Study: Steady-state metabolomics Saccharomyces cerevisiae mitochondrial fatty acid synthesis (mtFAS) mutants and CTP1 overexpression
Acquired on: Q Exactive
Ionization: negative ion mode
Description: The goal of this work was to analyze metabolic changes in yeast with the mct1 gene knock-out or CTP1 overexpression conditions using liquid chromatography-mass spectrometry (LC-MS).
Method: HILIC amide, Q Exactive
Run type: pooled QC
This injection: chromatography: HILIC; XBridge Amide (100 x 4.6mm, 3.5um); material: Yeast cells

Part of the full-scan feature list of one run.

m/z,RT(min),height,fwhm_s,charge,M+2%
141.021,4.64,2.8e6,2,-,-
132.021,4.64,2.8e6,8,-,-
171.031,4.64,1.4e6,7,-,-
133.016,4.64,1.3e6,2,-,-
94.005,4.64,1.3e6,2,-,-
130.029,4.64,1.3e6,4,-,-
136.015,4.64,1.3e6,5,-,-
103.018,4.64,1.1e6,6,-,-
99.020,4.64,4.2e6,3,-,-
120.061,4.64,1.6e6,7,-,-
267.109,4.66,1.5e6,2,-,-
563.346,4.66,1.2e6,6,-,-
136.892,4.67,2.3e6,2,-,-
82.041,4.67,4.9e6,2,-,-
107.038,4.67,4.3e6,1,-,-
121.028,4.67,3.3e6,1,-,-
97.005,4.67,2.7e6,2,-,-
134.047,4.70,1.2e6,2,-,-
134.895,4.72,6.4e6,1,-,-
132.868,4.72,2.1e6,1,-,-
82.030,4.73,5.3e6,6,-,-
82.041,4.73,4.8e6,4,-,-
131.041,4.73,3.7e6,3,-,-
77.014,4.73,2.0e6,5,-,-
84.029,4.74,1.9e6,6,-,-
121.056,4.74,1.6e6,4,-,-
92.029,4.75,1.3e6,1,-,-
134.047,4.76,3.8e6,2,-,-
82.041,4.76,4.2e6,2,-,-
81.046,4.76,2.3e6,2,-,-
145.016,4.76,1.7e6,6,-,-
134.040,4.76,1.5e6,6,-,-
82.030,4.80,5.1e6,3,-,-
130.046,4.80,2.4e6,27,-,-
147.040,4.80,1.1e6,3,-,-
136.892,4.80,3.1e6,3,-,-
132.868,4.81,4.7e6,2,-,-
123.902,4.81,1.7e6,2,-,-
112.986,4.81,1.6e6,2,-,-
85.004,4.81,3.5e6,93,-,-
81.046,4.83,2.6e6,4,-,-
134.895,4.84,7.7e6,1,-,-
82.030,4.84,5.1e6,2,-,-
106.047,4.84,1.4e6,4,-,-
81.046,4.85,2.3e6,1,-,-
134.895,4.86,6.5e6,1,-,-
82.030,4.87,4.9e6,2,-,-
82.041,4.88,4.3e6,9,-,-
134.895,4.90,5.8e6,2,-,-
82.030,4.91,4.9e6,2,-,-
106.045,4.91,3.9e6,7,-,-
97.005,4.91,2.4e6,3,-,-
121.056,4.91,1.7e6,5,-,-
134.041,4.91,1.5e6,7,-,-
90.013,4.91,1.3e6,11,-,-
120.061,4.91,1.3e6,16,-,-
175.026,4.91,1.2e6,7,-,-
82.030,4.94,5.1e6,2,-,-
106.037,4.94,4.5e6,2,-,-
106.046,4.94,2.3e6,3,-,-
129.034,4.94,1.8e6,8,-,-
92.029,4.94,1.1e6,3,-,-
134.895,4.95,7.7e6,1,-,-
136.892,4.95,2.0e6,1,-,-
103.018,4.96,1.1e6,1,-,-
82.030,4.96,4.8e6,4,-,-
106.038,4.96,3.8e6,2,-,-
536.319,4.97,1.6e6,11,-,-
132.868,4.97,6.9e6,1,-,-
134.865,4.97,3.6e6,1,-,-
135.971,4.97,1.5e6,1,-,-
124.016,5.00,1.4e6,3,-,-
106.038,5.01,3.3e6,1,-,-
131.041,5.01,2.8e6,3,-,-
121.028,5.01,2.7e6,2,-,-
97.005,5.01,2.3e6,2,-,-
134.041,5.01,1.3e6,6,-,-
91.034,5.01,1.6e6,7,-,-
135.057,5.01,1.6e6,3,-,-
164.066,5.01,1.3e6,2,-,-
478.294,5.02,8.6e6,25,-,-
552.331,5.03,4.2e6,6,-,-
627.364,5.04,1.3e6,6,1,-
82.030,5.05,5.6e6,2,-,-
82.041,5.05,4.7e6,2,-,-
106.045,5.05,3.6e6,4,-,-
135.057,5.05,1.8e6,3,-,-
121.056,5.05,1.5e6,3,-,-
479.297,5.06,2.2e6,5,-,-
535.316,5.06,5.1e6,14,-,-
82.041,5.08,4.0e6,1,-,-
121.056,5.08,1.4e6,2,-,-
134.895,5.09,3.4e6,1,-,-
82.030,5.12,4.5e6,1,-,-
539.319,5.12,3.2e6,10,-,-
134.042,5.15,1.4e6,8,-,-
82.030,5.16,4.8e6,4,-,-
106.038,5.16,4.7e6,2,-,-
135.057,5.16,1.6e6,5,-,-
134.895,5.17,3.2e6,2,-,-
135.045,5.18,4.9e6,17,-,-
106.045,5.19,3.4e6,1,-,-
82.041,5.20,2.9e6,1,-,-
136.892,5.22,5.4e6,1,-,-
132.868,5.22,5.1e6,1,-,-
123.902,5.22,3.5e6,1,-,-
106.045,5.22,3.2e6,2,-,-
114.937,5.22,2.5e6,3,-,-
135.971,5.22,1.4e6,2,-,-
116.935,5.22,1.4e6,1,-,-
233.972,5.22,1.3e6,1,-,-
125.901,5.22,1.2e6,1,-,-
82.030,5.23,4.9e6,1,-,-
82.041,5.23,4.8e6,1,-,-
97.005,5.23,2.6e6,2,-,-
106.046,5.23,2.2e6,2,-,-
121.056,5.23,1.5e6,2,-,-
136.035,5.24,3.4e6,3,-,-
82.030,5.24,3.7e6,2,-,-
168.032,5.25,1.2e6,2,-,-
134.895,5.26,5.0e6,1,-,-
136.892,5.26,1.7e6,1,-,-
132.868,5.26,1.7e6,1,-,-
156.032,5.26,1.4e6,3,-,-
293.052,5.29,2.1e6,5,-,-
106.045,5.29,4.4e6,2,-,-
106.037,5.29,3.2e6,3,-,-
106.046,5.29,1.7e6,6,-,-
149.047,5.30,7.1e6,7,-,-
155.037,5.30,6.1e6,7,-,-
106.038,5.30,6.0e6,3,-,-
211.074,5.30,5.2e6,19,1,-
82.030,5.30,4.2e6,3,-,-
117.021,5.30,4.0e6,3,-,-
107.038,5.30,3.7e6,3,-,-
131.041,5.30,3.1e6,4,-,-
173.066,5.30,1.7e6,3,-,-
119.049,5.30,1.6e6,3,-,-
124.016,5.30,1.6e6,2,-,-
171.031,5.30,1.5e6,3,-,-
97.005,5.30,2.4e6,3,-,-
144.044,5.30,2.3e6,6,-,-
174.042,5.30,2.1e6,9,-,-
239.069,5.30,1.7e6,6,-,-
123.032,5.31,1.6e6,6,-,-
226.085,5.31,1.5e6,13,-,-
137.047,5.31,1.2e6,8,-,-
173.058,5.31,1.2e6,14,-,-
175.026,5.31,1.2e6,8,-,-
279.111,5.31,1.9e6,6,-,-
177.042,5.31,1.9e6,4,-,-
291.111,5.31,1.6e6,14,-,-
293.127,5.31,1.5e6,13,-,-
280.095,5.31,1.5e6,10,-,-
185.058,5.31,1.2e6,9,-,-
303.111,5.31,1.2e6,2,-,-
120.021,5.32,6.3e6,3,-,-
94.005,5.32,1.5e6,3,-,-
165.042,5.32,1.5e6,3,-,-
142.016,5.32,1.4e6,2,-,-
101.000,5.32,1.3e6,4,-,-
136.016,5.32,1.2e6,3,-,-
132.868,5.32,4.4e6,2,-,-
123.902,5.32,1.9e6,1,-,-
234.957,5.32,1.2e6,2,-,-
293.052,5.33,2.5e6,2,-,-
309.026,5.33,1.9e6,2,-,-
119.025,5.34,8.1e6,3,-,-
170.047,5.34,5.6e6,3,-,-
146.047,5.34,3.4e6,3,-,-
238.085,5.34,3.2e6,3,-,-
119.045,5.34,2.5e6,3,-,-
144.021,5.34,2.3e6,9,-,-
197.058,5.34,2.3e6,2,-,-
77.014,5.34,2.2e6,3,-,-
102.010,5.34,2.0e6,4,-,-
108.034,5.34,1.6e6,6,-,-
209.058,5.34,1.4e6,2,-,-
183.043,5.34,1.2e6,6,-,-
213.053,5.34,1.2e6,5,-,-
82.041,5.34,4.7e6,4,-,-
199.074,5.34,3.5e6,7,-,-
148.063,5.34,3.0e6,67,-,-
81.046,5.34,2.7e6,32,-,-
135.057,5.34,2.0e6,5,-,-
92.029,5.35,1.6e6,16,-,-
305.127,5.35,1.4e6,25,-,-
82.030,5.35,4.8e6,3,-,-
214.093,5.35,1.3e6,7,-,-
174.031,5.36,1.1e6,2,-,-
156.057,5.40,4.2e6,7,-,-
82.030,5.40,3.6e6,3,-,-
134.051,5.41,6.7e6,3,-,-
628.348,5.41,6.2e6,3,-,-
134.895,5.43,6.4e6,1,-,-
132.868,5.43,2.3e6,2,-,-
234.957,5.43,2.0e6,2,-,-
123.902,5.43,1.6e6,2,-,-
94.005,5.43,1.4e6,6,-,-
82.030,5.44,4.8e6,4,-,-
